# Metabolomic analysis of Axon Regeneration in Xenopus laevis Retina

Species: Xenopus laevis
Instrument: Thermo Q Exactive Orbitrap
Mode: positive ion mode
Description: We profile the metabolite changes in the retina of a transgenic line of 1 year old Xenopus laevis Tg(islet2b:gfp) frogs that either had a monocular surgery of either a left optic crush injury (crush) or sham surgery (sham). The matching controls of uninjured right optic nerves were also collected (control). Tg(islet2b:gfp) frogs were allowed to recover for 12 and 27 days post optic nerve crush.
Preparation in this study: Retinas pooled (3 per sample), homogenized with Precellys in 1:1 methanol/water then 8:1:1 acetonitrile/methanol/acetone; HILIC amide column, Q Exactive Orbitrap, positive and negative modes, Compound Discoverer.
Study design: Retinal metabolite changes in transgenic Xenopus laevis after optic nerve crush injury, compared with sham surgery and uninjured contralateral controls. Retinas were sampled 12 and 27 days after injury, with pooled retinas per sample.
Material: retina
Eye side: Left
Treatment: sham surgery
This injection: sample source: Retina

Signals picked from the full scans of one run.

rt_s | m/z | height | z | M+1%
185 | 570.4554 | 1.4e5 | - | -
185 | 495.0888 | 1.4e5 | - | -
185 | 200.0537 | 1.4e5 | - | -
185 | 371.0909 | 1.3e5 | - | -
185 | 252.1738 | 1.3e5 | - | -
185 | 87.6992 | 1.3e5 | - | -
185 | 209.2005 | 1.3e5 | - | -
185 | 177.1381 | 1.3e5 | - | -
185 | 400.3045 | 1.3e5 | - | -
185 | 656.3922 | 1.3e5 | - | -
185 | 239.1534 | 1.3e5 | - | -
185 | 219.1850 | 1.3e5 | - | -
185 | 244.2628 | 1.2e5 | - | -
185 | 165.1382 | 1.2e5 | - | -
185 | 274.2733 | 1.2e5 | - | -
185 | 176.1428 | 1.2e5 | - | -
185 | 421.3159 | 1.2e5 | - | -
185 | 106.0864 | 1.2e5 | - | -
185 | 479.0937 | 1.2e5 | - | -
185 | 334.2728 | 1.2e5 | - | -
188 | 194.1534 | 1.6e5 | - | -
189 | 761.5861 | 2.0e5 | 1 | 30
197 | 806.5671 | 7.3e5 | 1 | 53
197 | 732.5514 | 4.1e5 | - | -
197 | 834.5983 | 3.1e5 | 1 | 64
197 | 102.0915 | 2.3e5 | - | -
197 | 79.9901 | 1.7e5 | - | -
197 | 282.3146 | 1.6e5 | 1 | 22
197 | 214.1809 | 1.6e5 | - | -
197 | 780.5514 | 1.5e5 | 1 | 42
197 | 146.1171 | 1.4e5 | 1 | 11
197 | 758.5670 | 1.4e5 | 1 | 45
202 | 198.1846 | 3.0e5 | 1 | 11
202 | 733.5547 | 1.9e5 | - | -
202 | 761.5860 | 1.9e5 | 1 | 25
204 | 86.0968 | 8.4e5 | 1 | 5
204 | 105.0424 | 4.0e5 | - | -
204 | 102.0915 | 2.0e5 | - | -
205 | 83.0607 | 8.5e5 | - | -
205 | 248.2212 | 5.0e5 | 1 | 16
205 | 141.1382 | 4.6e5 | 1 | 11
205 | 760.5828 | 4.2e5 | - | -
205 | 200.1653 | 2.4e5 | - | -
205 | 81.0451 | 1.2e5 | - | -
212 | 526.2909 | 1.2e6 | 1 | 29
212 | 210.1482 | 3.2e5 | 1 | 14
212 | 219.1485 | 3.1e5 | 1 | 13
213 | 74.0969 | 1.2e6 | - | -
214 | 86.0968 | 5.6e5 | 1 | 5
214 | 329.3149 | 3.6e5 | 1 | 19
214 | 102.0915 | 1.3e5 | - | -
216 | 219.1484 | 1.7e5 | - | -
222 | 83.0607 | 8.3e5 | 1 | 5
222 | 301.2837 | 7.0e5 | 1 | 16
222 | 105.0424 | 3.1e5 | 1 | 6
226 | 102.1278 | 4.9e5 | - | -
229 | 102.1278 | 1.0e6 | - | -
229 | 105.0424 | 2.3e5 | - | -
230 | 118.1225 | 1.5e5 | - | -
231 | 83.0607 | 8.2e5 | - | -
234 | 118.1225 | 2.0e5 | - | -
235 | 86.0967 | 1.6e5 | - | -
236 | 113.1073 | 2.9e5 | - | -
238 | 118.1225 | 1.2e6 | - | -
238 | 100.1122 | 1.1e6 | 1 | 6
238 | 301.2837 | 8.6e5 | 1 | 18
238 | 414.3349 | 7.3e5 | 1 | 29
238 | 102.0914 | 5.9e5 | 1 | 5
238 | 105.0424 | 5.9e5 | 1 | 3
238 | 542.3220 | 5.8e5 | 1 | 28
238 | 544.3377 | 5.4e5 | 1 | 30
238 | 332.3297 | 3.8e5 | 1 | 27
238 | 158.1534 | 3.6e5 | 1 | 10
238 | 304.2986 | 3.4e5 | 1 | 24
238 | 329.3149 | 3.3e5 | 1 | 18
238 | 520.3380 | 3.0e5 | 1 | 27
238 | 137.0453 | 2.5e5 | 1 | 5
238 | 81.0451 | 2.5e5 | 1 | 4
238 | 95.0606 | 2.3e5 | 1 | 7
238 | 141.1381 | 2.1e5 | - | -
238 | 146.1170 | 1.6e5 | - | -
238 | 570.3534 | 1.6e5 | 1 | 38
238 | 97.0762 | 1.6e5 | - | -
238 | 197.1138 | 1.4e5 | - | -
238 | 300.3249 | 1.4e5 | - | -
238 | 210.1481 | 1.3e5 | 1 | 13
238 | 368.3508 | 1.2e5 | 1 | 28
240 | 152.0560 | 3.6e5 | - | -
241 | 87.0920 | 1.2e5 | - | -
245 | 104.1071 | 1.2e6 | - | -
245 | 626.3906 | 6.0e5 | 1 | 31
245 | 210.1328 | 5.5e5 | - | -
245 | 246.2055 | 2.6e5 | 1 | 13
245 | 580.4064 | 2.2e5 | 1 | 26
245 | 554.3910 | 1.5e5 | 1 | 30
245 | 167.1174 | 1.5e5 | - | -
245 | 552.3752 | 1.2e5 | - | -
250 | 414.3352 | 5.7e5 | 1 | 30
250 | 105.0424 | 4.0e5 | - | -
250 | 102.0915 | 3.6e5 | - | -
250 | 95.0606 | 2.2e5 | - | -
250 | 105.1104 | 1.3e5 | - | -
250 | 368.3510 | 1.2e5 | 1 | 25
250 | 342.3354 | 1.2e5 | - | -
253 | 210.1329 | 1.3e6 | - | -
255 | 210.1092 | 1.9e5 | 1 | 8
255 | 571.2840 | 1.7e5 | - | -
255 | 254.1589 | 1.6e5 | 1 | 10
256 | 153.0897 | 1.2e6 | 1 | 5
256 | 111.0917 | 5.4e5 | 1 | 5
256 | 125.1071 | 4.5e5 | 1 | 7
256 | 102.0915 | 4.2e5 | 1 | 6
256 | 88.0760 | 3.6e5 | 1 | 4
256 | 97.0762 | 2.8e5 | - | -
256 | 168.1257 | 2.3e5 | - | -
256 | 105.1105 | 1.2e5 | - | -
260 | 135.0913 | 1.0e6 | - | -
260 | 570.2805 | 6.4e5 | - | -
260 | 414.3350 | 5.9e5 | 1 | 27
260 | 337.1450 | 5.8e5 | 1 | 20
260 | 256.2989 | 3.6e5 | 1 | 18
260 | 521.3333 | 3.4e5 | 1 | 31
260 | 117.1134 | 3.2e5 | - | -
260 | 298.3093 | 3.0e5 | 1 | 20
260 | 81.0451 | 2.6e5 | - | -
260 | 279.0923 | 2.3e5 | - | -
260 | 168.1257 | 2.3e5 | - | -
260 | 87.0920 | 2.2e5 | - | -
260 | 246.1691 | 1.9e5 | - | -
260 | 168.1126 | 1.9e5 | - | -
260 | 485.3566 | 1.6e5 | 1 | 25
260 | 129.1020 | 1.5e5 | - | -
260 | 232.1147 | 1.5e5 | - | -
260 | 368.3509 | 1.4e5 | 1 | 23
260 | 352.1811 | 1.4e5 | - | -
260 | 296.2089 | 1.3e5 | - | -
260 | 100.0871 | 1.2e5 | - | -
260 | 427.2442 | 1.2e5 | 1 | 23
269 | 104.1071 | 1.3e6 | - | -
271 | 81.0452 | 2.8e5 | - | -
272 | 118.1226 | 1.2e6 | - | -
272 | 153.0898 | 7.4e5 | - | -
272 | 205.0966 | 2.7e5 | 1 | 14
272 | 168.1257 | 2.4e5 | 1 | 9
272 | 123.0789 | 2.1e5 | 1 | 8
272 | 232.1148 | 1.4e5 | - | -
272 | 134.1173 | 1.4e5 | - | -
273 | 105.0424 | 1.2e6 | - | -
273 | 86.0968 | 7.6e5 | - | -
273 | 87.0920 | 5.8e5 | - | -
273 | 111.0917 | 5.1e5 | - | -
273 | 79.9901 | 4.7e5 | 1 | 4
273 | 208.1439 | 4.6e5 | 1 | 16
273 | 414.3353 | 4.2e5 | 1 | 32
273 | 332.3300 | 3.7e5 | 1 | 20
273 | 102.0915 | 3.6e5 | 1 | 4
273 | 95.0606 | 3.6e5 | 1 | 6
273 | 100.0871 | 3.2e5 | - | -
273 | 256.2990 | 3.2e5 | 1 | 18
273 | 115.1229 | 3.0e5 | - | -
273 | 304.2988 | 3.0e5 | 1 | 24
273 | 323.2238 | 2.9e5 | 1 | 12
273 | 521.3335 | 2.8e5 | - | -
273 | 298.3095 | 2.3e5 | 1 | 15
273 | 97.0763 | 2.3e5 | 1 | 4
273 | 102.0551 | 2.0e5 | - | -
273 | 141.1382 | 2.0e5 | 1 | 12
273 | 117.1134 | 1.9e5 | - | -
273 | 182.1899 | 1.3e5 | - | -
273 | 352.1812 | 1.2e5 | 1 | 25
273 | 241.0488 | 1.2e5 | - | -
278 | 118.1225 | 5.4e5 | - | -
278 | 104.1050 | 3.9e5 | - | -
279 | 104.1049 | 4.3e5 | - | -
279 | 104.0786 | 1.2e5 | - | -
281 | 166.0857 | 6.5e5 | 1 | 14
282 | 113.1073 | 9.6e5 | - | -
282 | 87.0920 | 3.5e5 | - | -
282 | 243.1825 | 3.3e5 | - | -
282 | 79.9901 | 2.7e5 | - | -
282 | 115.1229 | 1.3e5 | - | -
283 | 75.1006 | 1.4e5 | - | -
287 | 86.0968 | 2.0e5 | - | -
289 | 104.1052 | 3.5e5 | - | -
292 | 106.0863 | 3.6e5 | 1 | 7
292 | 79.9901 | 3.1e5 | - | -
294 | 102.1279 | 9.2e5 | 1 | 9
294 | 173.1280 | 1.6e5 | - | -
299 | 210.1329 | 1.1e6 | - | -
299 | 106.0864 | 7.2e5 | - | -
299 | 243.1826 | 6.6e5 | 1 | 9
299 | 232.1148 | 6.0e5 | 1 | 12
299 | 86.0968 | 5.0e5 | - | -
299 | 332.3300 | 4.4e5 | 1 | 20
299 | 111.0917 | 4.3e5 | - | -
299 | 304.2988 | 4.1e5 | 1 | 11
299 | 273.1663 | 3.9e5 | 1 | 12
299 | 256.2990 | 3.8e5 | 1 | 23
299 | 179.1480 | 3.2e5 | - | -
299 | 590.3197 | 3.0e5 | 1 | 45
299 | 323.2239 | 2.7e5 | 1 | 13
299 | 196.2054 | 2.6e5 | 1 | 16
299 | 202.1795 | 2.6e5 | - | -
299 | 298.3094 | 2.3e5 | 1 | 29
299 | 121.9743 | 2.1e5 | - | -
299 | 217.1040 | 2.1e5 | - | -
299 | 544.3362 | 2.0e5 | 1 | 25
299 | 87.0920 | 1.9e5 | - | -
299 | 360.3612 | 1.8e5 | - | -
299 | 102.0915 | 1.8e5 | - | -
299 | 414.3351 | 1.5e5 | - | -
299 | 222.1693 | 1.5e5 | - | -
299 | 137.1183 | 1.5e5 | - | -
299 | 97.0763 | 1.5e5 | - | -
299 | 240.1798 | 1.4e5 | - | -
299 | 255.1559 | 1.4e5 | - | -
299 | 96.9220 | 1.3e5 | - | -
299 | 144.9817 | 1.3e5 | - | -
299 | 597.3378 | 1.3e5 | 1 | 30
299 | 318.2911 | 1.2e5 | - | -
299 | 135.0914 | 1.2e5 | - | -
299 | 641.3643 | 1.2e5 | - | -
299 | 152.1178 | 1.2e5 | - | -
299 | 300.3250 | 1.2e5 | - | -
302 | 313.1973 | 1.2e5 | - | -
303 | 121.0161 | 5.5e5 | - | -
303 | 81.9882 | 4.1e5 | - | -
303 | 132.0029 | 2.3e5 | - | -
303 | 203.2224 | 2.1e5 | - | -
303 | 265.1108 | 1.6e5 | - | -
303 | 166.1069 | 1.5e5 | - | -
303 | 606.2932 | 1.4e5 | 1 | 31
303 | 242.9246 | 1.3e5 | - | -
303 | 182.0854 | 1.3e5 | - | -
303 | 233.0778 | 1.2e5 | - | -
303 | 207.2061 | 1.2e5 | - | -
303 | 112.8957 | 1.2e5 | - | -
306 | 121.0161 | 2.4e5 | - | -
314 | 79.9901 | 4.2e5 | - | -
316 | 105.0424 | 1.3e6 | - | -
328 | 104.1071 | 3.5e5 | - | -
337 | 105.0424 | 3.0e5 | - | -
338 | 104.1071 | 3.0e5 | - | -
345 | 79.9902 | 1.2e5 | 1 | 3
347 | 104.1071 | 3.1e5 | 1 | 14
349 | 104.1071 | 4.9e5 | - | -
351 | 105.0424 | 2.3e5 | - | -
356 | 74.0969 | 1.5e5 | - | -
356 | 79.9901 | 1.3e5 | - | -
363 | 104.1071 | 1.1e6 | 1 | 5
367 | 104.1071 | 8.1e5 | - | -
367 | 105.0424 | 2.5e5 | - | -
367 | 284.3302 | 2.3e5 | 1 | 21
371 | 104.1071 | 1.3e6 | - | -
371 | 105.0424 | 6.6e5 | 1 | 4
371 | 74.0969 | 1.8e5 | 1 | 4
372 | 105.0424 | 2.3e5 | 1 | 11
374 | 104.1071 | 9.2e5 | 1 | 7
379 | 104.1071 | 7.8e5 | - | -
382 | 74.0969 | 2.6e5 | 1 | 4
382 | 284.3302 | 2.4e5 | 1 | 20
382 | 86.0968 | 1.6e5 | 1 | 5
382 | 105.1104 | 1.3e5 | 1 | 4
382 | 102.0915 | 1.3e5 | 1 | 4
385 | 104.1071 | 2.7e5 | 1 | 5
389 | 284.3302 | 2.8e5 | - | -
390 | 105.0424 | 1.6e5 | - | -
393 | 104.1071 | 6.3e5 | 1 | 14
397 | 105.0423 | 1.7e5 | - | -
398 | 284.3301 | 2.3e5 | 1 | 19
398 | 74.0969 | 1.7e5 | 1 | 8
401 | 102.0915 | 1.4e5 | - | -
401 | 86.0968 | 1.3e5 | - | -
407 | 105.0424 | 8.0e5 | - | -
409 | 104.1071 | 1.1e6 | - | -
410 | 105.0424 | 5.3e5 | - | -
413 | 74.0969 | 1.3e5 | - | -
415 | 104.1071 | 9.1e5 | - | -
418 | 105.0424 | 4.5e5 | 1 | 4
418 | 284.3302 | 2.6e5 | 1 | 19
418 | 74.0969 | 1.7e5 | - | -
427 | 74.0969 | 2.9e5 | 1 | 5
427 | 102.0915 | 1.4e5 | 1 | 6
427 | 86.0968 | 1.2e5 | 1 | 5
427 | 105.1105 | 1.2e5 | 1 | 2
428 | 284.3302 | 4.3e5 | 1 | 20
435 | 74.0969 | 1.9e5 | - | -
438 | 284.3303 | 2.0e5 | 1 | 21
438 | 102.0915 | 1.7e5 | 1 | 6
438 | 86.0968 | 1.3e5 | - | -
443 | 104.1071 | 4.5e5 | - | -
443 | 284.3302 | 1.7e5 | 1 | 19
449 | 104.1071 | 2.1e5 | - | -
451 | 104.1071 | 1.1e6 | - | -
451 | 74.0969 | 1.5e5 | 1 | 5
458 | 284.3303 | 1.2e5 | 1 | 20
461 | 104.1071 | 3.8e5 | - | -
467 | 284.3302 | 2.4e5 | 1 | 22
467 | 74.0969 | 1.6e5 | 1 | 5
470 | 105.0424 | 2.7e5 | - | -
475 | 104.1071 | 6.1e5 | - | -
475 | 284.3302 | 5.1e5 | 1 | 18
478 | 74.0969 | 1.7e5 | 1 | 9
479 | 105.0424 | 8.5e5 | 1 | 4
479 | 102.0915 | 1.8e5 | 1 | 4
479 | 284.3302 | 1.8e5 | 1 | 21
481 | 104.1071 | 9.7e5 | 1 | 11
481 | 74.0969 | 1.3e5 | 1 | 12
484 | 86.0968 | 1.3e5 | - | -
484 | 113.1073 | 1.3e5 | - | -
486 | 105.0424 | 2.4e5 | 1 | 15
490 | 105.0424 | 5.0e5 | - | -
492 | 284.3302 | 3.1e5 | 1 | 21
492 | 113.1073 | 1.7e5 | 1 | 8
497 | 105.0424 | 7.8e5 | 1 | 4
497 | 74.0969 | 2.9e5 | - | -
500 | 104.1071 | 5.6e5 | - | -
500 | 105.0424 | 2.6e5 | - | -
505 | 104.1071 | 1.3e6 | 1 | 1
505 | 105.0424 | 5.4e5 | 1 | 4
507 | 104.1071 | 8.0e5 | - | -
507 | 105.0424 | 2.5e5 | 1 | 9
507 | 113.1073 | 1.6e5 | - | -
512 | 104.1071 | 9.5e5 | - | -
512 | 105.0424 | 4.0e5 | - | -
514 | 104.1071 | 5.8e5 | - | -
514 | 74.0969 | 1.8e5 | - | -
515 | 105.0424 | 3.0e5 | - | -
516 | 102.0915 | 1.9e5 | - | -
519 | 74.0969 | 4.6e5 | 1 | 6
519 | 284.3302 | 3.2e5 | 1 | 20
519 | 113.1073 | 2.7e5 | 1 | 5
519 | 83.0608 | 1.8e5 | - | -
519 | 79.9901 | 1.6e5 | - | -
519 | 86.0968 | 1.2e5 | - | -
524 | 284.3302 | 2.9e5 | 1 | 19
524 | 102.0915 | 2.9e5 | 1 | 4
524 | 113.1073 | 2.8e5 | 1 | 6
524 | 83.0608 | 1.6e5 | - | -
524 | 79.9902 | 1.6e5 | - | -
524 | 105.1105 | 1.5e5 | - | -
524 | 86.0968 | 1.4e5 | - | -
529 | 284.3303 | 2.0e5 | 1 | 18
534 | 284.3302 | 1.3e5 | 1 | 22
534 | 113.1073 | 1.3e5 | - | -
539 | 74.0969 | 1.6e5 | - | -
541 | 105.0424 | 1.8e5 | - | -
542 | 102.0915 | 4.0e5 | 1 | 5
542 | 83.0608 | 2.7e5 | 1 | 5
542 | 113.1073 | 2.4e5 | 1 | 6
542 | 79.9902 | 2.2e5 | - | -
542 | 284.3302 | 2.2e5 | 1 | 21
542 | 86.0968 | 1.7e5 | - | -
542 | 105.1105 | 1.5e5 | 1 | 5
550 | 74.0969 | 2.0e5 | - | -
550 | 102.0915 | 1.5e5 | - | -
554 | 284.3301 | 1.6e5 | 1 | 22
555 | 104.1071 | 6.2e5 | - | -
555 | 105.0424 | 3.2e5 | 1 | 8
555 | 74.0969 | 1.4e5 | 1 | 7
566 | 105.0424 | 2.5e5 | - | -
574 | 104.1071 | 4.7e5 | - | -
574 | 74.0969 | 1.2e5 | - | -
577 | 74.0969 | 3.9e5 | 1 | 5
577 | 102.0915 | 3.4e5 | 1 | 5
577 | 113.1073 | 1.9e5 | 1 | 2
577 | 83.0608 | 1.7e5 | 1 | 3
577 | 284.3302 | 1.4e5 | 1 | 23
577 | 79.9901 | 1.3e5 | - | -
577 | 86.0968 | 1.3e5 | 1 | 4
580 | 105.0424 | 3.5e5 | 1 | 13
586 | 105.0424 | 4.5e5 | 1 | 4
586 | 74.0969 | 1.8e5 | - | -
586 | 102.0915 | 1.3e5 | 1 | 7
586 | 113.1073 | 1.3e5 | 1 | 7
588 | 104.1071 | 4.6e5 | - | -
591 | 104.1071 | 5.7e5 | - | -
594 | 105.0424 | 5.3e5 | - | -
594 | 74.0969 | 2.3e5 | 1 | 4
594 | 284.3302 | 1.7e5 | 1 | 20
594 | 102.0915 | 1.5e5 | - | -
594 | 273.1663 | 1.3e5 | 1 | 12
594 | 113.1073 | 1.2e5 | 1 | 7
605 | 105.0424 | 2.1e5 | 1 | 4
621 | 104.1071 | 4.3e5 | 1 | 5
638 | 284.3302 | 1.3e5 | 1 | 20
641 | 83.0608 | 1.2e5 | - | -
658 | 105.0424 | 2.2e5 | 1 | 11
658 | 113.1073 | 1.4e5 | 1 | 7
658 | 284.3302 | 1.2e5 | 1 | 21
660 | 102.0915 | 1.6e5 | 1 | 5
665 | 104.1071 | 1.6e5 | - | -
665 | 113.1073 | 1.2e5 | - | -
668 | 74.0969 | 1.5e5 | - | -
669 | 83.0608 | 1.9e5 | - | -
669 | 284.3301 | 1.3e5 | 1 | 18
676 | 74.0969 | 2.7e5 | 1 | 4
676 | 284.3302 | 1.5e5 | 1 | 18
682 | 113.1073 | 2.6e5 | 1 | 6
682 | 284.3301 | 1.8e5 | 1 | 20
